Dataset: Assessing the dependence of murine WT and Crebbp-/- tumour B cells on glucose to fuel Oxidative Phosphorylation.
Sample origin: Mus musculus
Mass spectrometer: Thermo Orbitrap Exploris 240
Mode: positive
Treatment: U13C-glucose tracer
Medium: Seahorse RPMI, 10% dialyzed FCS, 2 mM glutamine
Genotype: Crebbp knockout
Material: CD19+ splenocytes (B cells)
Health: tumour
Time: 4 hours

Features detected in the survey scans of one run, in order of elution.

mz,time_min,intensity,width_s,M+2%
258.206,19.25,7.6e4,20,-
151.131,19.25,7.4e4,14,-
492.324,19.25,7.3e4,20,-
225.185,19.25,7.3e4,19,-
277.155,19.25,7.2e4,20,-
554.176,19.25,7.1e4,15,-
223.144,19.25,7.1e4,21,-
433.331,19.25,6.7e4,13,-
314.305,19.25,6.5e4,14,-
420.332,19.25,6.1e4,22,-
584.474,19.25,6.1e4,7,-
183.174,19.25,5.4e4,11,-
279.093,19.25,5.3e4,20,-
178.159,19.27,3.4e5,18,-
172.133,19.27,2.6e5,21,-
208.170,19.27,2.4e5,18,-
680.481,19.27,2.3e5,14,-
220.170,19.27,1.9e5,14,-
255.232,19.27,1.8e5,16,-
267.174,19.27,1.6e5,15,-
421.174,19.27,1.5e5,21,-
313.191,19.27,1.3e5,19,-
366.211,19.27,1.3e5,22,-
222.185,19.27,9.7e4,13,-
299.258,19.27,9.6e4,19,-
239.201,19.27,8.8e4,17,-
200.165,19.27,8.7e4,21,-
272.258,19.27,8.3e4,15,-
249.127,19.27,8.3e4,16,-
317.186,19.27,7.9e4,18,-
428.204,19.27,7.7e4,14,-
284.197,19.27,6.8e4,19,-
272.222,19.27,6.5e4,19,-
177.055,19.27,6.1e4,20,-
370.332,19.27,5.6e4,21,-
164.143,19.29,1.1e6,17,-
684.203,19.29,5.6e5,17,41
425.363,19.29,3.7e5,19,-
758.222,19.29,3.1e5,17,-
315.123,19.29,2.0e5,19,-
212.143,19.29,1.8e5,12,-
250.178,19.29,1.8e5,17,-
236.201,19.29,1.5e5,15,-
198.128,19.29,1.4e5,12,-
329.154,19.29,9.6e4,14,-
340.357,19.29,9.0e4,18,-
232.170,19.29,7.4e4,16,-
275.258,19.29,6.4e4,7,-
335.197,19.29,6.1e4,9,-
227.128,19.29,5.6e4,24,-
128.954,19.30,2.0e5,26,-
166.975,19.30,1.2e5,30,-
210.185,19.30,1.1e5,17,-
283.169,19.30,9.9e4,17,-
426.189,19.30,6.7e4,13,-
339.326,19.30,6.2e4,17,-
467.147,19.32,8.3e4,23,-
647.459,19.32,5.8e4,15,-
335.158,19.33,8.5e4,26,-
212.033,19.35,1.5e5,35,-
193.095,19.35,1.4e5,45,-
339.621,19.35,1.4e5,25,-
832.241,19.38,1.8e5,20,52
760.220,19.38,1.5e5,17,-
180.102,19.38,8.7e4,20,-
311.056,19.38,5.8e4,10,-
232.112,19.44,5.2e5,11,-
274.274,19.46,2.0e5,11,-
291.127,19.47,6.9e4,86,-
194.102,19.47,6.2e4,72,-
119.082,19.49,1.0e5,6,-
246.243,19.49,5.4e4,13,-
85.076,19.51,8.4e5,4,-
98.071,19.51,5.7e5,4,-
103.087,19.51,4.6e5,8,-
126.103,19.51,1.2e5,11,-
124.087,19.51,1.0e5,4,-
125.082,19.51,5.5e4,5,-
290.123,19.54,4.4e5,110,-
194.085,19.55,5.7e5,7,-
258.097,19.60,6.4e4,115,-
103.087,19.62,7.0e5,4,-
369.348,19.62,1.1e5,17,-
124.087,19.62,8.8e4,5,-
175.123,19.64,1.0e6,9,-
147.092,19.64,7.3e5,31,-
329.280,19.64,9.5e4,43,-
85.076,19.68,7.3e5,3,-
103.087,19.68,4.6e5,4,-
194.085,19.70,5.6e5,11,-
212.089,19.72,9.2e4,29,-
214.253,19.72,7.2e4,76,-
85.076,19.79,1.0e6,3,-
103.087,19.79,4.9e5,3,-
98.071,19.79,4.1e5,7,-
95.061,19.86,1.1e6,27,-
276.108,19.89,5.9e4,59,-
98.071,19.90,6.3e5,4,-
242.284,19.90,7.3e4,55,-
194.085,19.95,6.1e5,13,-
101.071,19.98,1.7e5,4,-
110.071,19.98,1.4e5,11,-
122.071,19.98,1.1e5,5,-
124.087,20.05,1.5e5,5,-
85.076,20.06,1.1e6,4,-
103.087,20.06,4.9e5,4,-
98.071,20.06,4.8e5,4,-
194.085,20.21,6.1e5,16,-
103.087,20.24,6.6e5,4,-
122.071,20.24,1.2e5,4,-
172.072,20.25,1.7e5,4,-
98.071,20.30,7.2e5,6,-
103.087,20.33,7.8e5,4,-
101.071,20.33,2.5e5,5,-
122.071,20.33,1.5e5,4,-
97.076,20.33,8.4e4,4,-
87.055,20.33,7.9e4,8,-
115.087,20.33,7.1e4,10,-
119.082,20.35,3.5e5,8,-
124.087,20.35,2.3e5,6,-
110.071,20.35,2.1e5,7,-
125.082,20.35,1.7e5,7,-
140.082,20.35,8.8e4,8,-
84.056,20.35,7.6e4,15,-
137.082,20.35,7.5e4,10,-
86.084,20.35,7.5e4,13,-
144.077,20.35,7.0e4,8,-
95.061,20.38,8.5e5,5,-
194.085,20.39,6.0e5,13,-
95.061,20.47,8.0e5,30,-
194.085,20.52,5.9e5,4,-
85.076,20.55,9.7e5,6,-
98.071,20.55,7.6e5,4,-
103.087,20.55,4.1e5,4,-
124.087,20.55,3.0e5,4,-
194.085,20.61,6.0e5,9,-
195.123,20.65,9.4e4,78,-
124.087,20.68,1.6e5,11,-
115.087,20.68,5.7e4,12,-
98.071,20.71,4.8e5,11,-
125.082,20.72,1.1e5,12,-
103.087,20.74,4.9e5,7,-
110.071,20.74,1.1e5,11,-
122.071,20.74,8.4e4,7,-
103.087,20.82,5.3e5,4,-
104.071,20.83,1.1e6,70,-
194.085,20.83,6.4e5,9,-
151.123,20.83,2.0e5,110,-
137.107,20.90,5.0e5,101,-
103.087,20.93,1.1e6,3,-
98.071,20.93,9.3e5,3,-
101.071,20.93,3.1e5,4,-
110.071,20.93,2.7e5,5,-
124.087,20.93,2.5e5,4,-
122.071,20.93,2.2e5,5,-
126.103,20.93,1.3e5,4,-
212.089,20.93,1.2e5,57,-
212.089,20.93,1.2e5,46,-
194.085,21.01,6.6e5,8,-
219.174,21.04,2.1e5,29,-
103.087,21.06,9.7e5,3,-
101.071,21.06,3.3e5,4,-
110.071,21.06,2.1e5,4,-
122.071,21.06,2.1e5,6,-
128.082,21.06,1.7e5,7,-
115.087,21.06,1.2e5,8,-
97.076,21.06,1.1e5,7,-
140.082,21.06,1.0e5,4,-
87.055,21.06,9.0e4,4,-
111.092,21.06,5.6e4,5,-
95.061,21.09,8.1e5,11,-
194.085,21.09,6.8e5,12,-
98.071,21.10,6.1e5,3,-
124.087,21.10,2.0e5,4,-
215.094,21.12,6.7e4,37,-
195.123,21.13,7.8e4,8,-
212.089,21.15,1.4e5,30,-
298.347,21.18,8.4e4,27,-
98.071,21.24,8.4e5,4,-
124.087,21.24,3.0e5,4,-
101.071,21.24,2.9e5,4,-
110.071,21.24,2.2e5,6,-
122.071,21.24,1.8e5,5,-
125.082,21.24,1.6e5,6,-
97.076,21.24,1.1e5,6,-
87.055,21.24,1.1e5,5,-
115.087,21.24,9.7e4,6,-
111.092,21.24,7.2e4,7,-
212.099,21.26,3.2e5,5,-
194.085,21.29,7.4e5,23,-
212.090,21.32,1.4e5,21,-
213.101,21.32,5.5e4,14,-
95.061,21.34,8.9e5,15,-
95.061,21.40,9.4e5,4,-
85.076,21.40,8.9e5,4,-
103.087,21.40,4.4e5,4,-
103.087,21.46,9.0e5,4,-
98.071,21.46,4.9e5,4,-
101.071,21.46,2.5e5,4,-
124.087,21.46,1.6e5,4,-
